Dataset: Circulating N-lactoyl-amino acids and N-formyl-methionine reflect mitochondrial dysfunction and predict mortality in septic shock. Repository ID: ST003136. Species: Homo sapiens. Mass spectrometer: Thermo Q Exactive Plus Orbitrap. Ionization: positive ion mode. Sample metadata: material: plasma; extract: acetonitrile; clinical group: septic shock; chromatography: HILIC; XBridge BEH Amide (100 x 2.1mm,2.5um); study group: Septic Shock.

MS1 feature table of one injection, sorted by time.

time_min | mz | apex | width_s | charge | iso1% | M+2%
1.77 | 414.320 | 1.3e5 | 8 | - | - | -
1.77 | 92.037 | 8.8e4 | 20 | - | - | -
1.77 | 85.040 | 7.2e4 | 32 | - | - | -
1.77 | 97.040 | 6.5e4 | 47 | - | - | -
1.79 | 468.309 | 7.7e5 | 6 | 1 | 25 | -
1.79 | 175.087 | 6.7e5 | 18 | - | - | -
1.79 | 138.055 | 5.7e5 | 12 | - | - | -
1.79 | 266.123 | 2.0e5 | 11 | - | - | -
1.79 | 87.398 | 1.7e5 | 8 | - | - | -
1.79 | 218.065 | 1.3e5 | 12 | - | - | -
1.79 | 128.107 | 1.3e5 | 14 | - | - | -
1.79 | 102.055 | 1.0e5 | 19 | - | - | -
1.79 | 175.034 | 1.0e5 | 11 | - | - | -
1.79 | 337.142 | 1.0e5 | 45 | - | - | -
1.79 | 628.538 | 7.6e4 | 6 | - | - | -
1.79 | 154.086 | 6.3e4 | 17 | - | - | -
1.79 | 161.117 | 6.0e4 | 5 | - | - | -
1.81 | 115.050 | 5.9e5 | 10 | - | - | -
1.81 | 74.096 | 5.3e5 | 12 | - | - | -
1.81 | 401.345 | 2.9e5 | 5 | - | - | -
1.81 | 904.591 | 2.8e5 | 5 | - | - | -
1.81 | 144.102 | 2.7e5 | 12 | - | - | -
1.81 | 214.144 | 2.4e5 | 15 | - | - | -
1.81 | 157.050 | 1.7e5 | 19 | - | - | -
1.81 | 192.105 | 1.6e5 | 12 | - | - | -
1.81 | 898.785 | 1.4e5 | 31 | - | - | -
1.81 | 357.146 | 7.3e4 | 8 | - | - | -
1.81 | 924.799 | 7.2e4 | 26 | - | - | -
1.81 | 111.008 | 6.2e4 | 12 | - | - | -
1.83 | 181.072 | 6.3e5 | 14 | - | - | -
1.83 | 230.085 | 5.5e5 | 11 | - | - | -
1.83 | 218.092 | 2.6e5 | 14 | - | - | -
1.83 | 141.102 | 2.2e5 | 11 | - | - | -
1.83 | 415.196 | 1.2e5 | 7 | - | - | -
1.83 | 82.065 | 7.7e4 | 5 | - | - | -
1.83 | 179.118 | 7.2e4 | 8 | - | - | -
1.85 | 199.144 | 1.1e6 | 7 | 1 | 10 | -
1.85 | 187.144 | 8.1e5 | 12 | 1 | 13 | -
1.85 | 298.155 | 4.5e5 | 19 | 1 | 18 | -
1.85 | 86.060 | 4.1e5 | 11 | - | - | -
1.85 | 372.310 | 3.2e5 | 10 | 1 | 22 | -
1.85 | 246.068 | 3.0e5 | 12 | - | - | -
1.85 | 271.079 | 2.3e5 | 14 | - | - | -
1.85 | 161.071 | 1.7e5 | 7 | - | - | -
1.85 | 227.060 | 1.3e5 | 12 | - | - | -
1.85 | 394.294 | 1.2e5 | 7 | - | - | -
1.85 | 902.815 | 1.2e5 | 44 | - | - | -
1.85 | 145.076 | 1.0e5 | 11 | - | - | -
1.85 | 725.556 | 1.0e5 | 14 | - | - | -
1.85 | 122.058 | 9.2e4 | 15 | - | - | -
1.85 | 132.068 | 9.0e4 | 17 | - | - | -
1.85 | 412.305 | 8.9e4 | 13 | - | - | -
1.85 | 144.982 | 8.7e4 | 89 | - | - | -
1.85 | 116.107 | 7.8e4 | 35 | - | - | -
1.85 | 328.112 | 7.7e4 | 5 | - | - | -
1.85 | 402.478 | 7.6e4 | 8 | - | - | -
1.85 | 138.091 | 6.2e4 | 12 | - | - | -
1.85 | 706.585 | 5.8e4 | 7 | - | - | -
1.87 | 87.055 | 9.0e5 | 11 | - | - | -
1.87 | 126.012 | 7.7e5 | 11 | - | - | -
1.87 | 874.785 | 4.3e5 | 43 | 1 | 64 | -
1.87 | 156.077 | 3.2e5 | 28 | - | - | -
1.87 | 371.299 | 3.1e5 | 11 | - | - | -
1.87 | 192.160 | 2.9e5 | 13 | - | - | -
1.87 | 876.799 | 2.8e5 | 44 | - | - | -
1.87 | 872.770 | 2.5e5 | 30 | 1 | 58 | -
1.87 | 900.800 | 2.0e5 | 20 | - | - | -
1.87 | 303.123 | 1.5e5 | 10 | - | - | -
1.87 | 90.091 | 1.4e5 | 74 | - | - | -
1.87 | 200.997 | 1.2e5 | 47 | - | - | -
1.87 | 198.033 | 1.0e5 | 13 | - | - | -
1.87 | 899.789 | 1.0e5 | 20 | - | - | -
1.87 | 111.055 | 9.6e4 | 17 | - | - | -
1.87 | 135.080 | 7.0e4 | 84 | - | - | -
1.87 | 166.032 | 6.9e4 | 25 | - | - | -
1.87 | 256.263 | 6.7e4 | 30 | - | - | -
1.87 | 170.038 | 6.6e4 | 10 | - | - | -
1.87 | 392.279 | 6.3e4 | 6 | - | - | -
1.89 | 149.023 | 3.2e5 | 56 | - | - | -
1.89 | 178.090 | 1.7e5 | 13 | - | - | -
1.89 | 328.230 | 7.3e4 | 18 | - | - | -
1.89 | 283.026 | 7.1e4 | 7 | - | - | -
1.89 | 210.058 | 6.8e4 | 13 | - | - | -
1.89 | 550.386 | 6.7e4 | 10 | - | - | -
1.89 | 127.087 | 5.7e4 | 12 | - | - | -
1.89 | 157.975 | 5.2e4 | 26 | - | - | -
1.91 | 173.071 | 1.1e5 | 26 | - | - | -
1.91 | 151.048 | 9.6e4 | 7 | - | - | -
1.93 | 267.052 | 4.5e5 | 11 | - | - | -
1.93 | 72.081 | 3.5e5 | 46 | - | - | -
1.93 | 256.176 | 1.8e5 | 14 | - | - | -
1.93 | 877.804 | 1.4e5 | 40 | - | - | -
1.93 | 190.090 | 1.2e5 | 13 | - | - | -
1.93 | 197.001 | 7.7e4 | 42 | - | - | -
1.93 | 125.004 | 6.9e4 | 10 | - | - | -
1.93 | 188.128 | 6.4e4 | 10 | - | - | -
1.93 | 114.055 | 5.2e4 | 10 | - | - | -
1.93 | 326.132 | 4.9e4 | 16 | - | - | -
1.93 | 567.323 | 4.7e4 | 10 | - | - | -
1.93 | 70.029 | 4.3e4 | 7 | - | - | -
1.95 | 123.055 | 6.4e5 | 12 | - | - | -
1.95 | 300.201 | 2.4e5 | 16 | - | - | -
1.95 | 848.769 | 1.3e5 | 30 | - | - | -
1.95 | 161.018 | 9.8e4 | 16 | - | - | -
1.95 | 283.175 | 9.6e4 | 14 | - | - | -
1.95 | 208.057 | 8.1e4 | 8 | - | - | -
1.95 | 151.099 | 7.0e4 | 6 | - | - | -
1.95 | 476.306 | 6.9e4 | 13 | - | - | -
1.95 | 178.036 | 5.7e4 | 47 | - | - | -
1.95 | 212.149 | 4.9e4 | 11 | - | - | -
1.97 | 225.069 | 1.2e6 | 14 | 1 | 12 | 5
1.97 | 195.123 | 6.9e5 | 12 | - | - | -
1.97 | 456.206 | 6.2e5 | 13 | 1 | 24 | -
1.97 | 795.299 | 4.8e5 | 17 | 1 | 52 | 16
1.97 | 239.149 | 4.4e5 | 13 | 1 | 14 | -
1.97 | 223.054 | 3.7e5 | 18 | - | - | -
1.97 | 214.064 | 2.5e5 | 12 | - | - | -
1.97 | 392.074 | 1.2e5 | 20 | - | - | -
1.97 | 901.803 | 1.2e5 | 29 | - | - | -
1.97 | 283.122 | 1.1e5 | 14 | - | - | -
1.97 | 398.236 | 8.9e4 | 32 | - | - | -
1.97 | 562.327 | 8.3e4 | 10 | - | - | -
1.97 | 158.092 | 6.7e4 | 8 | - | - | -
1.97 | 228.232 | 6.5e4 | 57 | - | - | -
1.97 | 303.112 | 6.5e4 | 17 | - | - | -
1.97 | 327.009 | 5.7e4 | 40 | - | - | -
1.97 | 247.051 | 5.5e4 | 8 | - | - | -
1.97 | 800.672 | 4.5e4 | 13 | - | - | -
1.99 | 142.086 | 2.2e5 | 12 | - | - | -
1.99 | 344.227 | 2.0e5 | 16 | - | - | -
1.99 | 165.066 | 1.7e5 | 13 | - | - | -
1.99 | 432.281 | 7.3e4 | 16 | - | - | -
1.99 | 437.114 | 6.4e4 | 11 | - | - | -
1.99 | 78.173 | 4.2e4 | 12 | - | - | -
2.01 | 89.060 | 7.3e4 | 14 | - | - | -
2.01 | 332.106 | 5.2e4 | 11 | - | - | -
2.03 | 213.121 | 1.4e5 | 20 | - | - | -
2.03 | 388.254 | 7.3e4 | 16 | - | - | -
2.03 | 119.090 | 5.5e4 | 25 | - | - | -
2.05 | 151.097 | 6.7e5 | 12 | - | - | -
2.05 | 101.071 | 2.0e5 | 14 | - | - | -
2.05 | 211.144 | 1.2e5 | 11 | - | - | -
2.05 | 186.126 | 1.1e5 | 14 | - | - | -
2.05 | 223.084 | 1.0e5 | 12 | - | - | -
2.05 | 171.113 | 8.2e4 | 16 | - | - | -
2.05 | 815.690 | 5.3e4 | 18 | - | - | -
2.05 | 196.126 | 5.1e4 | 11 | - | - | -
2.05 | 301.204 | 4.8e4 | 11 | - | - | -
2.05 | 150.027 | 4.4e4 | 7 | - | - | -
2.07 | 126.091 | 9.0e5 | 13 | 1 | 11 | -
2.07 | 243.182 | 4.7e5 | 14 | 1 | 10 | -
2.07 | 207.110 | 4.2e5 | 13 | - | - | -
2.07 | 125.107 | 3.1e5 | 13 | - | - | -
2.07 | 258.066 | 1.3e5 | 14 | - | - | -
2.07 | 245.050 | 1.0e5 | 44 | - | - | -
2.07 | 84.508 | 8.9e4 | 12 | - | - | -
2.07 | 227.175 | 7.8e4 | 13 | - | - | -
2.07 | 398.219 | 7.8e4 | 7 | - | - | -
2.07 | 398.250 | 7.4e4 | 16 | - | - | -
2.07 | 133.086 | 5.1e4 | 10 | - | - | -
2.07 | 81.053 | 4.1e4 | 14 | - | - | -
2.09 | 212.118 | 1.0e6 | 20 | - | - | -
2.09 | 74.096 | 5.5e5 | 14 | - | - | -
2.09 | 904.591 | 2.4e5 | 8 | 1 | 63 | 23
2.09 | 226.180 | 2.1e5 | 23 | 1 | 21 | -
2.09 | 168.123 | 1.7e5 | 13 | - | - | -
2.09 | 402.155 | 1.5e5 | 35 | - | - | -
2.09 | 887.562 | 7.2e4 | 11 | - | - | -
2.09 | 199.108 | 5.5e4 | 6 | - | - | -
2.09 | 230.186 | 5.4e4 | 12 | - | - | -
2.09 | 357.283 | 5.0e4 | 13 | - | - | -
2.11 | 251.175 | 8.5e5 | 18 | 1 | 18 | -
2.11 | 244.191 | 2.5e5 | 20 | - | - | -
2.11 | 627.534 | 1.4e5 | 8 | 1 | 57 | -
2.11 | 170.081 | 1.2e5 | 12 | - | - | -
2.11 | 126.895 | 9.5e4 | 17 | - | - | -
2.11 | 98.060 | 8.6e4 | 20 | - | - | -
2.11 | 230.140 | 7.3e4 | 23 | - | - | -
2.11 | 113.071 | 6.7e4 | 13 | - | - | -
2.11 | 170.092 | 6.6e4 | 13 | - | - | -
2.11 | 231.182 | 6.3e4 | 12 | - | - | -
2.11 | 148.039 | 6.0e4 | 39 | - | - | -
2.11 | 206.067 | 5.8e4 | 31 | - | - | -
2.11 | 129.052 | 5.8e4 | 10 | - | - | -
2.11 | 103.050 | 5.8e4 | 11 | - | - | -
2.13 | 104.071 | 6.9e5 | 5 | 1 | 6 | -
2.13 | 398.118 | 4.1e5 | 28 | 1 | 24 | -
2.13 | 101.035 | 2.2e5 | 10 | - | - | -
2.13 | 398.196 | 2.0e5 | 28 | - | - | -
2.13 | 194.104 | 1.5e5 | 13 | - | - | -
2.13 | 159.113 | 1.5e5 | 14 | - | - | -
2.13 | 104.107 | 1.4e5 | 5 | - | - | -
2.13 | 131.118 | 1.2e5 | 12 | - | - | -
2.13 | 398.212 | 1.0e5 | 14 | - | - | -
2.13 | 229.155 | 7.4e4 | 17 | - | - | -
2.13 | 198.124 | 5.6e4 | 11 | - | - | -
2.13 | 87.044 | 4.8e4 | 13 | - | - | -
2.13 | 210.030 | 4.2e4 | 20 | - | - | -
2.15 | 74.096 | 4.7e5 | 8 | - | - | -
2.15 | 171.149 | 2.7e5 | 231 | - | - | -
